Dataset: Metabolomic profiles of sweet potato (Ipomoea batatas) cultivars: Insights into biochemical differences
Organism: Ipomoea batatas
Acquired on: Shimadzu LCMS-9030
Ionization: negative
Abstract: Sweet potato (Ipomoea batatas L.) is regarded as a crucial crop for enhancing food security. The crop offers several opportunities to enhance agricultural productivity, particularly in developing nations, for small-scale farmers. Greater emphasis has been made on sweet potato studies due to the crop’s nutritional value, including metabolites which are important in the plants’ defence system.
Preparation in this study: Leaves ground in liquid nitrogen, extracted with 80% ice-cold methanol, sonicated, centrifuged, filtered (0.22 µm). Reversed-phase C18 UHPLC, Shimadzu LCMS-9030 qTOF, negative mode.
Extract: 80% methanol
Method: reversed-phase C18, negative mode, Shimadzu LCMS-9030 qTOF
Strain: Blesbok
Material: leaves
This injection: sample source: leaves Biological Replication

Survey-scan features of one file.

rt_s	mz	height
92	411.047	1.7e3
92	453.013	2.5e3
92	353.650	1.4e3
92	353.922	9.7e2
93	354.433	1.2e3
93	353.610	1.0e3
93	353.676	9.4e2
94	353.221	3.7e3
94	365.018	2.2e3
94	443.058	1.7e3
94	353.588	1.6e3
95	353.297	1.5e3
95	691.153	1.4e3
95	353.335	9.2e2
97	377.082	1.5e3
97	438.065	9.1e2
97	353.200	2.1e3
98	365.017	9.8e2
99	299.077	2.1e3
99	421.072	1.3e3
100	400.053	1.3e3
100	404.084	1.1e3
100	375.031	1.8e3
101	383.062	1.6e3
102	343.095	1.1e3
102	285.061	9.1e2
103	342.092	3.2e3
104	365.001	1.7e3
104	461.131	1.6e3
104	219.051	2.5e3
108	503.141	2.2e3
108	238.072	9.9e2
111	323.118	9.4e2
112	396.055	2.2e3
112	386.146	1.1e3
114	379.065	2.9e3
114	173.045	2.1e3
116	377.085	9.8e2
116	369.036	9.6e2
117	321.102	3.3e3
117	534.134	1.8e3
118	343.102	1.5e3
119	361.084	9.3e2
120	344.100	1.3e3
120	334.070	1.1e3
122	289.072	1.2e3
122	459.151	9.0e2
122	405.083	3.4e3
123	375.069	9.0e2
123	406.085	1.0e3
123	427.065	2.9e3
125	305.070	3.7e3
125	377.065	1.1e3
125	395.055	1.1e3
125	405.060	2.5e3
125	407.058	1.4e3
127	339.130	1.9e3
127	179.035	1.2e3
127	729.168	9.4e2
129	177.019	1.2e3
129	175.061	1.1e3
130	340.076	1.9e3
130	402.067	1.0e3
131	407.060	1.0e3
131	407.057	9.9e2
132	335.080	1.5e3
133	375.070	3.0e3
133	353.197	1.3e3
133	727.195	1.8e3
134	421.075	1.3e3
136	438.072	1.2e3
136	355.094	1.2e3
137	377.065	1.1e3
138	371.090	1.3e3
138	377.086	1.2e3
139	307.026	1.6e3
139	353.197	1.0e3
139	403.161	2.1e3
139	459.053	1.3e3
139	120.996	2.1e3
140	427.042	1.1e3
140	285.044	3.0e3
140	391.065	1.5e3
141	409.076	1.3e3
142	377.086	1.1e3
143	371.091	9.7e2
143	112.985	9.9e2
145	299.077	1.0e3
146	153.019	9.4e2
147	343.097	1.0e3
147	705.169	2.1e3
148	342.089	2.9e3
149	305.107	2.2e3
149	313.093	1.1e3
149	332.059	1.7e3
150	327.086	9.2e2
151	175.061	3.5e3
156	399.094	2.7e3
160	417.104	3.5e3
161	174.956	9.1e2
